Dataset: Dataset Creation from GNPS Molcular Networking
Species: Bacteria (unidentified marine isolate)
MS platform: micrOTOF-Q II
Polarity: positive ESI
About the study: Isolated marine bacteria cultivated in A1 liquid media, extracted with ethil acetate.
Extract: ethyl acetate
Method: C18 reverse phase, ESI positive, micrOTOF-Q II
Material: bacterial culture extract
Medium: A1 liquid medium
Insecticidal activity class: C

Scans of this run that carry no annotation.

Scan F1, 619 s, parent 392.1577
(110.056 32)
(112.049 33)
(113.056 34)
(120.040 30)
(124.076 36)
(130.084 40)
(131.071 52)
(159.116 38)
(194.013 34)
(236.098 33)
(257.089 56)
(259.146 34)
(262.136 29)
(268.097 30)
(273.120 31)
(275.139 29)
(276.104 33)
(282.134 29)
(284.175 39)
(293.070 40)
(302.260 33)
(304.153 40)
(305.129 35)
(324.169 31)
(329.145 28)
(347.143 47)
(356.184 47)
(356.340 52)
(361.201 28)
(373.179 80)
(374.146 100)
(374.273 30)
(375.154 28)
(376.225 46)
(378.132 31)
(390.178 83)

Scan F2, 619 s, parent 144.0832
(112.030 34)
(113.023 100)
(114.598 8)

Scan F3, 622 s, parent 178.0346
(91.060 18)
(103.060 21)
(104.949 8)
(105.055 34)
(106.063 53)
(107.051 100)
(108.076 12)
(109.001 17)
(110.058 17)
(115.054 24)
(121.068 37)
(123.019 21)
(135.084 24)
(137.007 14)
(139.084 29)
(151.112 13)

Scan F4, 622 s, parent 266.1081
(93.024 16)
(95.026 24)
(95.068 18)
(96.064 17)
(97.004 18)
(102.958 4)
(103.051 16)
(105.072 22)
(106.073 26)
(107.038 15)
(108.037 46)
(109.058 25)
(109.086 30)
(110.089 17)
(112.111 6)
(117.050 20)
(120.039 21)
(121.050 100)
(124.019 35)
(130.070 8)
(135.051 44)
(145.074 18)
(147.051 16)
(151.005 15)
(158.113 16)
(219.971 16)
(250.122 15)
(264.111 12)

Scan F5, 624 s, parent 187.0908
(89.034 12)
(91.048 55)
(92.051 11)
(93.037 6)
(94.034 8)
(101.034 5)
(102.040 20)
(103.051 54)
(104.052 34)
(105.066 17)
(106.063 6)
(107.049 29)
(111.044 4)
(115.056 46)
(116.053 36)
(117.055 48)
(118.045 38)
(119.047 73)
(120.043 100)
(121.044 10)
(129.044 13)
(130.066 6)
(131.045 8)
(132.053 15)
(133.054 23)
(134.058 8)
(135.067 4)
(142.066 6)
(143.061 9)
(145.044 5)
(146.058 7)
(147.052 6)
(155.075 6)
(159.089 21)
(160.076 11)
(170.089 5)

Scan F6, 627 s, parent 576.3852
(106.069 8)
(108.081 7)
(122.091 10)
(130.059 8)
(133.099 13)
(163.100 10)
(256.157 7)
(269.097 7)
(278.096 7)
(285.162 8)
(292.116 7)
(298.066 7)
(303.064 9)
(304.078 7)
(309.129 10)
(309.751 7)
(311.173 7)
(316.115 8)
(326.102 16)
(331.175 8)
(332.177 7)
(358.107 8)
(425.165 8)
(448.254 8)
(483.190 7)
(489.194 7)
(493.168 7)
(498.161 7)
(511.697 8)
(537.147 8)
(556.256 8)
(557.149 8)
(558.219 13)
(558.374 10)
(574.239 12)
(576.385 100)

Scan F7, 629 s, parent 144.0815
(78.885 5)
(112.021 60)
(113.065 47)
(115.046 73)
(117.066 100)
(126.036 45)

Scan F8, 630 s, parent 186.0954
(90.950 5)
(91.045 23)
(92.048 25)
(93.049 31)
(103.052 34)
(104.043 57)
(107.050 34)
(114.964 25)
(115.050 61)
(116.057 54)
(118.045 25)
(119.039 10)
(120.048 100)
(121.915 12)
(126.036 49)
(132.053 20)
(144.077 50)
(146.046 19)

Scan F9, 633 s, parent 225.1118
(91.052 5)
(93.062 9)
(98.017 5)
(103.053 11)
(104.054 4)
(107.071 6)
(109.078 5)
(113.034 18)
(114.059 4)
(115.052 15)
(116.043 6)
(119.047 3)
(120.068 10)
(122.054 4)
(125.113 6)
(129.056 5)
(132.048 5)
(132.972 4)
(134.054 6)
(135.091 5)
(139.042 5)
(140.049 100)
(141.104 4)
(154.066 6)
(155.082 6)
(167.060 19)
(170.090 5)
(180.090 4)
(191.022 5)

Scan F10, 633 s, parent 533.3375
(95.004 11)
(109.065 10)
(130.061 13)
(131.065 22)
(254.077 10)
(271.059 100)
(272.059 17)
(273.096 16)
(274.118 9)
(276.087 12)
(290.123 10)
(298.146 10)
(302.142 20)
(312.133 9)
(316.198 12)
(322.228 10)
(323.133 12)
(325.088 10)
(326.127 11)
(328.138 10)
(329.075 10)
(333.139 12)
(342.000 10)
(351.141 10)
(364.171 10)
(373.162 12)
(374.129 16)
(388.216 10)
(396.143 14)
(442.173 12)
(472.275 11)
(500.153 11)
(517.302 15)
(530.335 17)
(531.130 16)
(531.259 16)

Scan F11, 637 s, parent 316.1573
(95.043 7)
(97.062 7)
(99.051 10)
(104.049 10)
(106.061 15)
(107.052 11)
(112.014 7)
(113.109 7)
(115.055 13)
(117.061 7)
(118.068 21)
(120.043 16)
(130.063 50)
(131.063 19)
(143.073 7)
(146.057 8)
(152.011 7)
(210.848 6)
(250.128 9)
(258.085 8)
(262.132 10)
(263.124 8)
(265.168 6)
(270.156 50)
(271.158 17)
(272.153 7)
(273.097 8)
(280.143 6)
(283.191 7)
(288.057 7)
(298.161 100)
(299.158 20)
(299.283 6)
(300.076 7)
(300.677 6)
(314.118 8)

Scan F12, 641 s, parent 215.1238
(91.048 13)
(94.058 7)
(95.049 6)
(96.078 3)
(97.069 3)
(100.070 4)
(103.051 8)
(105.072 5)
(106.057 4)
(107.050 100)
(108.051 17)
(110.009 6)
(110.055 11)
(115.056 45)
(116.051 9)
(117.061 17)
(119.053 7)
(120.058 8)
(121.072 77)
(122.084 16)
(127.054 4)
(128.057 21)
(130.057 4)
(133.059 6)
(139.087 29)
(140.094 6)
(141.077 5)
(144.063 6)
(145.068 10)
(154.064 3)
(157.079 4)
(159.070 5)
(166.062 4)

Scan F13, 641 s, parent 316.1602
(90.030 9)
(91.048 12)
(96.082 6)
(99.053 6)
(103.055 23)
(104.055 13)
(105.076 7)
(106.083 7)
(107.042 6)
(110.054 7)
(112.081 8)
(120.073 22)
(121.055 18)
(122.033 8)
(124.070 7)
(130.060 89)
(131.062 18)
(132.032 12)
(136.055 8)
(158.063 9)
(213.094 7)
(214.072 8)
(258.094 8)
(270.033 9)
(270.157 51)
(271.207 7)
(276.167 10)
(281.040 6)
(285.080 8)
(287.126 9)
(288.167 19)
(289.164 7)
(298.153 100)
(299.158 60)
(300.108 7)
(314.150 26)

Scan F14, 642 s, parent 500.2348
(93.039 27)
(126.051 25)
(129.104 28)
(136.058 24)
(195.146 30)
(235.082 32)
(254.087 22)
(260.163 22)
(263.302 29)
(288.087 23)
(294.120 80)
(302.159 100)
(303.149 23)
(304.199 22)
(305.080 28)
(313.268 25)
(318.158 23)
(318.232 27)
(328.352 23)
(330.077 28)
(340.119 55)
(341.136 23)
(342.146 26)
(356.185 30)
(367.189 25)
(373.168 31)
(384.152 23)
(393.120 30)
(408.155 56)
(412.128 24)
(413.325 31)
(452.172 27)
(471.402 27)
(483.178 35)
(484.157 63)
(498.312 36)

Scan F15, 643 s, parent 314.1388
(89.038 10)
(91.053 12)
(93.063 14)
(94.062 10)
(96.050 13)
(99.051 11)
(101.000 13)
(103.053 100)
(104.052 27)
(110.035 10)
(111.022 10)
(117.034 77)
(118.028 11)
(121.072 30)
(125.054 15)
(128.118 10)
(130.065 22)
(134.048 11)
(149.061 17)
(151.125 15)
(158.061 11)
(169.078 11)
(253.092 31)
(269.145 11)
(270.156 30)
(273.119 11)
(278.124 13)
(282.122 12)
(284.096 35)
(287.120 12)
(290.066 11)
(298.156 92)
(299.130 23)
(302.098 13)
(312.168 23)
(314.141 85)

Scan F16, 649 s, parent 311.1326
(100.115 79)
(103.053 31)
(107.038 39)
(112.085 31)
(114.051 28)
(115.085 38)
(117.056 45)
(120.081 34)
(130.067 63)
(132.041 42)
(145.076 45)
(177.036 24)
(181.055 29)
(246.119 32)
(251.120 43)
(252.115 34)
(260.142 29)
(263.133 43)
(266.101 34)
(267.159 29)
(269.217 35)
(271.151 35)
(275.197 53)
(291.058 25)
(292.102 17)
(293.151 100)
(294.179 30)
(295.099 65)
(297.104 52)
(299.935 19)
(309.153 43)

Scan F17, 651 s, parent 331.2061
(97.067 2)
(107.077 2)
(111.047 12)
(113.029 2)
(114.061 2)
(125.003 2)
(125.096 2)
(132.075 2)
(138.126 2)
(160.077 2)
(201.063 2)
(239.099 2)
(257.121 2)
(258.106 2)
(259.104 2)
(260.138 2)
(261.097 2)
(272.084 2)
(273.121 2)
(284.128 3)
(285.114 2)
(285.173 2)
(286.188 2)
(290.260 2)
(293.119 2)
(293.198 2)
(299.127 2)
(300.128 2)
(309.920 2)
(311.144 4)
(312.129 3)
(312.246 4)
(313.089 2)
(319.163 2)
(329.251 2)
(331.204 100)

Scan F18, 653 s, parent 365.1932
(105.069 26)
(111.983 22)
(118.056 26)
(120.044 24)
(121.060 40)
(122.059 42)
(131.081 25)
(132.038 32)
(135.084 28)
(158.065 28)
(173.068 20)
(178.148 25)
(249.127 31)
(273.135 25)
(275.193 51)
(280.077 22)
(285.121 24)
(292.094 100)
(293.087 25)
(294.206 35)
(295.115 58)
(298.071 25)
(301.219 22)
(303.137 23)
(306.120 30)
(314.100 29)
(319.141 30)
(322.125 37)
(326.073 28)
(328.182 31)
(336.079 26)
(338.204 30)
(340.069 23)
(348.090 45)
(348.252 45)
(363.162 37)

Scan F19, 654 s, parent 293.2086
(96.035 43)
(106.968 10)
(109.051 48)
(110.094 48)
(112.012 41)
(120.054 44)
(122.076 31)
(123.076 22)
(125.067 99)
(128.129 66)
(129.059 45)
(130.057 65)
(131.062 36)
(140.057 41)
(141.000 31)
(147.106 27)
(149.052 10)
(205.129 7)
(205.912 40)
(221.119 30)
(241.049 49)
(247.965 52)
(259.144 41)
(266.143 42)
(274.190 23)
(275.084 34)
(277.146 85)
(277.828 11)
(278.093 23)
(283.799 20)
(291.093 35)
(291.220 100)

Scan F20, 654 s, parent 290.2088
(91.044 11)
(95.085 5)
(96.086 6)
(105.075 10)
(106.055 6)
(110.049 5)
(112.067 5)
(115.051 8)
(117.067 6)
(121.020 7)
(121.096 13)
(129.069 6)
(130.079 2)
(131.078 6)
(132.078 25)
(136.970 5)
(146.082 4)
(148.115 5)
(151.077 6)
(154.995 6)
(249.100 3)
(255.149 4)
(262.853 6)
(263.058 2)
(266.975 4)
(268.743 3)
(270.089 4)
(271.143 4)
(272.098 7)
(272.212 8)
(273.119 7)
(287.730 4)
(287.944 3)
(288.200 5)
(290.208 100)

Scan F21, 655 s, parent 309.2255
(91.055 32)
(93.061 77)
(96.891 23)
(102.037 56)
(104.073 51)
(107.079 44)
(108.084 68)
(115.072 57)
(117.091 80)
(119.060 71)
(121.060 59)
(130.066 45)
(133.055 33)
(145.105 77)
(263.114 83)
(266.110 52)
(267.092 63)
(269.221 60)
(274.138 35)
(277.109 39)
(279.109 20)
(280.175 25)
(289.138 49)
(290.244 52)
(290.357 21)
(290.928 32)
(291.209 63)
(292.084 19)
(293.015 17)
(293.198 72)
(299.086 81)
(306.118 28)
(307.129 100)

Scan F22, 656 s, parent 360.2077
(92.058 33)
(95.088 34)
(103.047 37)
(105.067 54)
(109.062 30)
(110.013 29)
(115.051 29)
(117.045 27)
(119.079 39)
(121.073 45)
(123.101 27)
(143.063 31)
(144.096 48)
(163.126 31)
(169.008 28)
(267.114 35)
(269.156 53)
(272.167 28)
(273.178 72)
(285.096 28)
(286.216 39)
(289.165 60)
(291.197 61)
(307.184 51)
(308.201 31)
(309.188 59)
(325.174 50)
(327.203 61)
(331.169 46)
(332.110 27)
(342.090 27)
(342.183 46)
(344.153 38)
(350.119 35)
(358.100 46)
(358.194 100)

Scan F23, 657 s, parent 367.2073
(93.062 3)
(97.053 3)
(104.049 3)
(109.019 4)
(109.072 6)
(121.060 4)
(123.084 4)
(124.068 3)
(208.055 3)
(217.141 3)
(260.115 3)
(263.092 3)
(268.121 4)
(269.150 3)
(270.135 3)
(275.121 6)
(276.110 4)
(277.113 3)
(281.143 5)
(288.224 4)
(292.089 3)
(299.113 7)
(308.110 3)
(323.255 5)
(327.091 5)
(331.144 3)
(331.361 3)
(338.031 3)
(345.106 8)
(345.195 6)
(346.127 4)
(348.183 6)
(349.023 3)
(354.351 4)
(365.188 32)
(367.208 100)

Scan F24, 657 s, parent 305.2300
(93.070 49)
(94.062 51)
(95.078 86)
(96.083 43)
(103.976 41)
(105.064 69)
(107.082 41)
(108.044 49)
(109.096 39)
(117.067 74)
(119.078 40)
(120.042 100)
(121.080 55)
(123.125 89)
(125.098 39)
(128.059 45)
(129.059 41)
(131.101 54)
(133.091 43)
(141.001 47)
(147.111 44)
(151.037 42)
(181.130 47)
(211.110 49)
(244.108 52)
(260.114 75)
(262.087 37)
(271.123 55)
(276.138 57)
(280.147 50)
(286.133 43)
(286.274 47)
(288.099 38)
(303.036 50)
(303.149 65)
(303.720 58)

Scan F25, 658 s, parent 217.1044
(92.056 8)
(93.051 14)
(94.050 10)
(102.029 7)
(103.048 38)
(104.047 35)
(105.047 24)
(106.044 11)
(107.045 80)
(108.059 31)
(109.074 9)
(110.070 15)
(111.081 6)
(117.065 15)
(118.064 49)
(119.059 32)
(120.057 23)
(121.076 17)
(122.059 6)
(123.073 10)
(127.061 7)
(131.054 33)
(134.064 6)
(142.048 9)
(145.074 100)
(146.075 24)
(148.071 6)
(150.063 7)
(155.073 9)
(156.077 7)
(160.065 6)
(173.065 22)
(174.077 13)
(175.093 6)
(202.072 12)
(215.117 11)

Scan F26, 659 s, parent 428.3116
(98.091 13)
(99.098 2)
(103.057 1)
(105.078 2)
(111.042 1)
(113.028 1)
(122.069 1)
(142.056 1)
(151.088 1)
(192.183 1)
(209.073 2)
(258.102 1)
(270.099 3)
(278.113 1)
(284.120 3)
(285.129 6)
(288.092 1)
(290.110 1)
(292.080 1)
(320.121 1)
(328.289 1)
(334.726 2)
(341.159 2)
(382.287 2)
(383.321 2)
(384.296 2)
(385.315 1)
(390.069 1)
(396.292 1)
(399.224 1)
(400.329 5)
(401.190 1)
(412.322 2)
(426.110 1)
(426.299 4)
(428.311 100)

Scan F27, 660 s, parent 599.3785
(112.075 26)
(120.080 23)
(130.067 73)
(133.091 40)
(145.102 22)
(168.067 22)
(288.092 22)
(293.136 59)
(295.089 21)
(295.209 27)
(295.696 40)
(297.084 22)
(298.118 30)
(300.169 100)
(300.246 39)
(301.187 27)
(303.145 24)
(314.005 24)
(318.120 22)
(320.097 28)
(322.060 24)
(326.108 23)
(327.205 60)
(345.138 22)
(367.257 24)
(441.269 26)
(456.151 24)
(463.185 23)
(470.227 26)
(506.374 23)
(517.119 24)
(533.272 29)
(542.278 39)
(552.241 26)
(571.272 23)
(597.344 38)

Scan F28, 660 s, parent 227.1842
(91.045 35)
(92.048 21)
(94.032 9)
(96.074 17)
(98.090 33)
(102.954 11)
(103.047 18)
(106.050 11)
(107.044 42)
(107.992 4)
(109.071 15)
(110.094 35)
(111.089 24)
(113.033 24)
(114.090 100)
(115.037 9)
(116.882 5)
(126.052 13)
(130.024 16)
(136.043 14)
(138.093 12)
(141.978 3)
(154.158 31)
(181.068 15)

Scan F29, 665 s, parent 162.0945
(103.043 37)
(105.068 100)
(120.071 16)
(122.068 9)

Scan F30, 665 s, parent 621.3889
(108.038 43)
(127.042 49)
(156.087 39)
(264.120 38)
(276.096 43)
(277.136 44)
(291.127 41)
(292.071 55)
(306.101 51)
(311.184 40)
(318.143 46)
(322.106 39)
(327.213 100)
(328.216 46)
(335.184 52)
(343.227 37)
(359.152 42)
(388.190 43)
(408.215 39)
(416.366 39)
(423.172 44)
(433.202 45)
(466.273 46)
(469.038 45)
(472.185 38)
(477.254 37)
(478.147 41)
(480.251 60)
(551.752 50)
(555.253 39)
(561.297 38)
(574.350 39)
(589.176 49)
(601.181 46)
(618.331 68)
(619.273 59)
